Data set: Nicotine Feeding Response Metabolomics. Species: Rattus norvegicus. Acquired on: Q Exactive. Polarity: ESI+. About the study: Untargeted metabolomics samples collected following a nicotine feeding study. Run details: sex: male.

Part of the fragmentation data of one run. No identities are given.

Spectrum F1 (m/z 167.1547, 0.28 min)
56.965, 1
81.070, 2
84.960, 100
85.963, 1
102.970, 18
109.065, 5
120.981, 9
123.081, 2
125.987, 6
128.020, 4
143.997, 8
146.030, 2
167.155, 19

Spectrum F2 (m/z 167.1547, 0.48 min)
56.965, 2
81.070, 1
84.960, 100
85.963, 2
102.970, 19
109.065, 5
120.981, 8
123.081, 1
125.987, 7
128.020, 3
143.997, 7
146.030, 2
167.155, 15

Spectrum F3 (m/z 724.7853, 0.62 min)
80.948, 3
96.922, 18
98.919, 7
112.896, 100
114.893, 40
116.891, 5
120.003, 2
122.925, 15
124.923, 2
134.019, 3
135.978, 5
149.993, 6
150.014, 2
151.952, 3
164.030, 3
165.967, 3
165.988, 6
180.004, 9
185.961, 8
191.041, 12
192.999, 3
201.934, 7
207.015, 17
216.014, 2
219.083, 2
220.067, 2
222.988, 8
232.897, 8
234.895, 3
235.057, 5
242.926, 3
248.871, 9
250.869, 4
254.817, 3
258.900, 2
264.845, 2

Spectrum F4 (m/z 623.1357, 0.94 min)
83.971, 1
181.065, 2
190.160, 2
199.076, 4
201.055, 2
216.127, 2
217.086, 2
225.055, 15
231.741, 2
234.965, 2
243.065, 20
244.070, 2
245.045, 2
261.076, 5
269.045, 12
287.055, 44
288.059, 6
305.066, 16
306.069, 2
331.045, 100
332.047, 11
334.259, 2
343.274, 2
349.057, 7
446.191, 2
455.794, 2

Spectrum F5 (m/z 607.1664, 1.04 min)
86.050, 1
88.040, 1
109.931, 1
128.911, 1
132.066, 5
160.061, 15
180.119, 1
182.043, 3
189.093, 1
190.823, 1
224.764, 1
227.088, 1
229.067, 1
255.047, 3
257.074, 1
271.078, 3
289.088, 2
293.098, 14
315.067, 42
315.081, 100
316.067, 11
316.086, 12
317.066, 3
335.981, 1
462.764, 1

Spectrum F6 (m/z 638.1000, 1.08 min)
86.060, 2
88.040, 2
102.055, 1
114.055, 4
132.066, 31
133.069, 2
160.061, 100
161.064, 6
247.093, 3
293.098, 64
294.102, 7
347.018, 2

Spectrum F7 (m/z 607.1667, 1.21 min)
132.066, 4
160.061, 16
173.851, 2
182.043, 4
227.088, 2
255.046, 3
255.165, 1
257.075, 2
271.078, 5
293.098, 11
315.067, 51
315.081, 100
316.066, 10
316.086, 14
317.066, 4

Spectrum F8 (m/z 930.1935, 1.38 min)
55.999, 2
74.944, 2
88.090, 2
110.037, 2
114.055, 2
132.066, 23
160.061, 99
161.064, 7
195.847, 2
213.779, 2
227.253, 2
247.093, 3
293.098, 100
294.102, 10
347.018, 3
347.173, 2
572.628, 2
902.619, 2

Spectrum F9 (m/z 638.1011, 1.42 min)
86.060, 2
88.039, 1
102.055, 1
114.055, 3
132.066, 37
133.070, 2
160.061, 100
161.064, 7
247.093, 3
293.098, 64
294.102, 7
303.028, 1
347.018, 3
479.586, 1

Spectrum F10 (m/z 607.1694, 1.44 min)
71.068, 2
75.048, 2
87.954, 2
132.066, 11
160.061, 17
182.044, 6
193.994, 3
196.128, 3
209.890, 3
215.036, 2
223.890, 2
271.078, 5
289.088, 3
293.098, 12
315.067, 62
315.081, 100
316.068, 15
316.084, 6
317.066, 7
361.700, 3
361.739, 3
473.669, 3
529.413, 3

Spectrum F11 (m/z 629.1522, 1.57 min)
65.005, 2
72.898, 2
111.960, 2
116.935, 2
132.066, 5
160.061, 18
203.078, 3
204.025, 8
247.067, 2
257.709, 2
279.057, 4
293.099, 12
294.102, 2
296.340, 2
315.080, 20
337.063, 100
338.067, 12
378.386, 2
437.499, 2
545.997, 2

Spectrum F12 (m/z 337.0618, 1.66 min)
56.995, 2
66.965, 2
66.983, 2
102.007, 2
132.004, 9
138.053, 7
146.019, 3
175.046, 5
178.009, 2
182.042, 2
193.929, 2
197.022, 2
197.078, 2
203.077, 10
204.025, 21
215.087, 2
217.056, 4
221.088, 4
231.056, 3
233.052, 4
245.748, 2
247.067, 6
261.046, 3
265.065, 2
267.046, 2
279.057, 12
289.061, 9
311.036, 2
317.056, 36
318.061, 4
332.193, 2
337.063, 100

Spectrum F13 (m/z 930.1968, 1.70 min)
72.960, 2
132.066, 28
160.061, 93
161.064, 6
247.093, 5
248.845, 2
279.027, 3
293.098, 100
294.102, 9
356.426, 3
466.081, 3
616.313, 3
775.728, 3

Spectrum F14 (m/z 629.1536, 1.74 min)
50.070, 1
55.066, 2
62.945, 2
63.948, 2
85.100, 2
132.066, 6
138.053, 3
147.874, 2
160.061, 16
187.978, 2
204.025, 9
279.057, 3
293.098, 16
315.080, 23
337.063, 100
338.066, 11
345.103, 2

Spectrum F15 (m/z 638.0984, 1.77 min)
86.060, 2
88.040, 3
114.055, 3
132.066, 38
133.069, 2
160.061, 100
160.154, 1
161.064, 7
180.841, 1
214.270, 1
245.181, 1
247.093, 3
276.803, 1
293.098, 61
294.102, 6
303.027, 2
347.018, 5
347.099, 1
347.737, 1
430.025, 1
590.681, 1
627.762, 1

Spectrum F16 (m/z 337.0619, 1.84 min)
62.982, 4
110.094, 2
110.841, 2
132.004, 10
138.053, 8
146.020, 5
160.035, 6
168.013, 2
175.046, 6
178.009, 3
182.043, 2
195.026, 2
197.077, 3
203.077, 14
204.025, 27
215.087, 5
217.057, 6
221.088, 4
231.056, 4
233.052, 6
247.067, 8
265.066, 4
267.046, 2
279.057, 10
289.061, 9
309.056, 2
311.038, 3
317.056, 37
318.060, 5
337.063, 100

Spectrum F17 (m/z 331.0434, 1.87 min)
56.965, 29
125.108, 11
128.002, 4
130.018, 5
142.018, 7
144.034, 5
156.034, 4
162.008, 4
164.023, 12
172.028, 8
181.065, 16
190.039, 4
197.061, 7
199.076, 28
200.024, 6
201.056, 6
213.055, 5
217.086, 9
219.066, 6
225.055, 76
226.058, 8
231.066, 7
243.066, 65
244.069, 6
251.034, 5
261.076, 16
266.082, 8
269.045, 41
270.049, 5
287.056, 100
288.059, 11
305.066, 34
306.069, 4
310.072, 8
328.082, 6
331.046, 42

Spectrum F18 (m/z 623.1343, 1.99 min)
56.965, 3
58.002, 3
91.902, 3
95.888, 3
96.038, 4
126.950, 4
131.066, 4
140.184, 3
144.933, 4
181.066, 5
225.055, 17
243.066, 22
261.077, 7
269.045, 8
287.055, 46
305.066, 14
328.760, 4
331.045, 100
332.049, 15
337.050, 3
342.028, 4
349.056, 7
551.699, 4

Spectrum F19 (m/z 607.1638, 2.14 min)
52.989, 3
59.954, 3
67.081, 3
91.891, 7
107.136, 4
109.004, 4
134.178, 4
160.061, 17
193.156, 4
293.098, 19
315.067, 43
315.081, 100
316.069, 14
316.085, 9
389.883, 4
450.235, 4
598.040, 4

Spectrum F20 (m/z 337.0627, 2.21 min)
50.944, 2
51.908, 2
62.073, 2
62.982, 3
82.107, 2
97.928, 2
132.004, 19
138.053, 9
141.999, 2
146.020, 5
160.035, 3
164.030, 4
175.046, 7
178.009, 3
185.022, 2
189.061, 2
197.077, 6
203.077, 13
204.025, 32
215.087, 4
217.056, 6
221.088, 7
233.051, 4
235.068, 2
247.067, 5
261.047, 6
265.066, 6
267.046, 6
279.057, 18
288.097, 2
289.062, 9
308.791, 2
317.056, 36
318.060, 2
333.174, 2
337.063, 100

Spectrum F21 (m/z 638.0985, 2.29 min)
59.054, 1
86.060, 2
88.040, 3
132.066, 34
133.069, 3
134.991, 2
160.061, 100
161.064, 8
187.053, 2
247.093, 6
270.271, 2
293.098, 64
294.102, 8
295.102, 2
347.019, 7
384.281, 2
396.255, 2
406.275, 2

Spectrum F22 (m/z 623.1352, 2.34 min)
91.890, 7
91.893, 9
137.819, 4
170.953, 4
217.087, 6
225.055, 11
243.065, 19
251.286, 4
269.043, 4
285.332, 3
287.055, 39
288.060, 4
293.052, 4
305.066, 11
331.045, 100
332.050, 10
349.056, 8
378.304, 5
445.989, 3
527.650, 3

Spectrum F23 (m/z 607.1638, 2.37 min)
53.934, 4
56.975, 4
68.057, 4
88.088, 4
91.890, 7
106.921, 5
160.061, 14
165.017, 5
193.908, 6
254.306, 5
293.099, 14
304.349, 5
315.067, 44
315.083, 100
316.068, 11
316.084, 15

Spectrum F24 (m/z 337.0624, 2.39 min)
66.894, 2
75.950, 2
86.981, 2
104.100, 2
106.885, 2
108.906, 2
130.019, 2
132.004, 13
138.053, 6
141.999, 2
146.019, 5
164.030, 3
175.046, 10
178.009, 5
197.077, 4
203.042, 2
203.077, 14
204.025, 24
215.087, 6
217.056, 6
220.251, 2
221.077, 2
221.088, 5
231.057, 4
233.052, 7
247.067, 6
247.080, 2
265.065, 6
267.047, 4
279.057, 12
289.062, 8
308.162, 2
317.057, 35
334.107, 2
337.063, 100

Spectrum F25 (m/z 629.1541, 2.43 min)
53.015, 1
53.080, 1
132.004, 1
132.066, 4
138.053, 2
160.061, 9
203.078, 3
204.025, 4
204.953, 1
211.248, 2
247.067, 2
278.025, 2
279.056, 4
293.099, 9
315.080, 20
316.083, 2
337.063, 100
338.066, 13
364.949, 2
390.340, 2
394.328, 2

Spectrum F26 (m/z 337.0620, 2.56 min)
66.958, 2
74.931, 2
121.040, 2
130.051, 2
130.171, 2
132.004, 13
138.053, 4
139.952, 2
141.999, 2
146.019, 5
151.054, 2
160.035, 4
164.030, 3
175.046, 9
178.010, 3
203.077, 13
204.025, 30
215.088, 6
221.088, 6
231.057, 2
233.052, 5
247.067, 7
265.065, 7
267.046, 5
279.057, 15
281.034, 2
289.062, 8
307.835, 2
317.056, 25
337.063, 100

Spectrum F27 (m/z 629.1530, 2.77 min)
52.009, 1
66.952, 1
107.907, 1
132.066, 4
158.178, 1
160.061, 6
174.933, 2
175.046, 2
177.122, 1
196.197, 1
203.077, 3
204.025, 6
221.088, 2
233.051, 2
247.067, 2
279.057, 4
293.098, 4
312.896, 1
315.080, 17
316.084, 2
328.847, 1
330.830, 1
337.062, 100
337.084, 2
338.067, 10
363.433, 1
561.403, 1

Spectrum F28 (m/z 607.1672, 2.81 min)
55.998, 5
57.932, 5
75.889, 7
153.116, 7
158.800, 7
160.061, 16
172.862, 7
182.043, 10
315.067, 57
315.083, 100
316.068, 8
316.085, 11
541.014, 8

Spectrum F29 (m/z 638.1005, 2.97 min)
65.924, 2
132.066, 32
160.061, 100
161.064, 4
176.913, 3
178.979, 3
203.252, 3
241.109, 3
247.093, 3
293.098, 54
294.102, 7
301.928, 3
347.018, 7
384.876, 3
488.835, 3
534.037, 3

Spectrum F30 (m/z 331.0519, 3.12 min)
56.965, 30
99.990, 5
125.108, 15
142.018, 6
144.034, 8
156.033, 6
162.008, 4
164.023, 6
172.029, 5
175.076, 5
181.065, 12
190.039, 5
197.061, 6
199.040, 5
199.076, 26
201.055, 8
213.055, 5
217.086, 12
219.066, 6
225.055, 58
226.059, 4
231.065, 7
243.066, 69
244.070, 4
245.045, 5
251.035, 6
261.076, 15
266.082, 9
269.045, 32
284.091, 4
287.055, 100
288.060, 8
305.066, 31
310.071, 9
328.081, 7
331.053, 49

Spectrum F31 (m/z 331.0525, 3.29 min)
56.965, 22
125.108, 13
128.002, 5
142.018, 9
162.007, 7
164.024, 6
169.066, 6
170.800, 5
172.028, 6
179.050, 5
181.065, 14
182.989, 5
193.928, 5
199.040, 6
199.076, 28
201.055, 8
219.065, 9
225.055, 72
226.058, 7
231.066, 9
243.066, 67
244.069, 8
245.046, 6
261.076, 13
266.082, 10
269.045, 37
270.946, 6
287.055, 100
288.059, 9
292.061, 5
301.680, 5
305.066, 36
308.077, 5
310.072, 6
312.362, 5
331.053, 65

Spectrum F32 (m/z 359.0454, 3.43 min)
50.932, 4
62.982, 6
76.973, 5
78.023, 4
110.908, 5
143.191, 5
146.867, 5
199.991, 14
204.025, 10
215.863, 5
216.163, 6
221.988, 6
269.049, 44
287.059, 12
301.039, 14
315.053, 6
339.038, 17
359.046, 100

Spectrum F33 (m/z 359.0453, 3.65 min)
62.982, 11
71.056, 4
91.890, 8
98.037, 5
110.027, 5
132.004, 12
134.945, 5
135.929, 5
138.053, 7
166.793, 5
182.792, 5
199.991, 13
204.025, 16
226.007, 8
247.039, 5
255.033, 10
269.049, 52
278.821, 5
287.059, 16
301.039, 11
315.055, 6
325.225, 6
339.038, 16
359.045, 100

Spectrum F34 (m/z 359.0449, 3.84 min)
62.982, 5
68.933, 3
71.030, 3
71.105, 3
132.004, 5
134.019, 7
191.947, 3
193.883, 4
193.928, 4
199.991, 17
201.851, 3
204.025, 11
255.033, 5
257.049, 12
269.049, 51
270.053, 5
287.060, 18
301.040, 10
315.054, 4
315.296, 4
339.039, 5
356.295, 3
359.045, 100

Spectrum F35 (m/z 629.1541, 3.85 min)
89.885, 1
112.916, 1
128.885, 1
134.019, 2
143.111, 1
160.061, 2
202.058, 2
203.078, 1
204.025, 5
217.055, 2
233.051, 2
247.066, 2
254.800, 1
279.057, 3
293.099, 2
306.743, 1
315.080, 19
337.012, 1
337.063, 100
338.066, 12
436.716, 1
504.753, 1
587.925, 1
605.279, 2

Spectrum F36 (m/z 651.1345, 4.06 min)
69.963, 3
70.065, 3
182.043, 4
269.050, 4
285.028, 3
315.080, 100
316.084, 10
359.045, 27
360.049, 4
560.149, 4
644.359, 3

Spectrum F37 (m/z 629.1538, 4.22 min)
97.048, 2
203.077, 3
204.025, 6
315.081, 17
337.063, 100
338.066, 13
512.075, 3
571.123, 3

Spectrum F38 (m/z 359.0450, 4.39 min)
62.982, 6
64.966, 3
80.880, 2
110.866, 3
132.004, 7
134.019, 4
138.053, 3
160.035, 4
175.046, 3
199.991, 13
204.025, 15
233.159, 3
255.034, 8
257.050, 10
269.049, 61
281.034, 4
287.059, 20
288.064, 3
299.140, 11
301.039, 15
315.054, 6
339.040, 9
355.064, 3
359.045, 100

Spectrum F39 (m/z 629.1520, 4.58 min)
56.899, 4
106.001, 5
120.002, 5
125.938, 5
172.203, 5
173.135, 5
208.011, 4
239.225, 5
256.843, 6
261.293, 5
263.750, 5
279.057, 7
315.080, 17
337.042, 5
337.062, 100
338.065, 13
338.950, 5
403.836, 5
454.869, 5

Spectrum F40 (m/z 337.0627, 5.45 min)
62.982, 11
70.879, 4
80.948, 11
82.945, 5
90.977, 5
132.004, 16
149.847, 4
175.046, 8
178.009, 5
199.885, 4
203.078, 9
204.025, 27
215.934, 4
217.056, 5
218.905, 4
221.088, 8
242.097, 5
261.047, 5
274.238, 4
279.057, 14
286.964, 4
337.063, 100
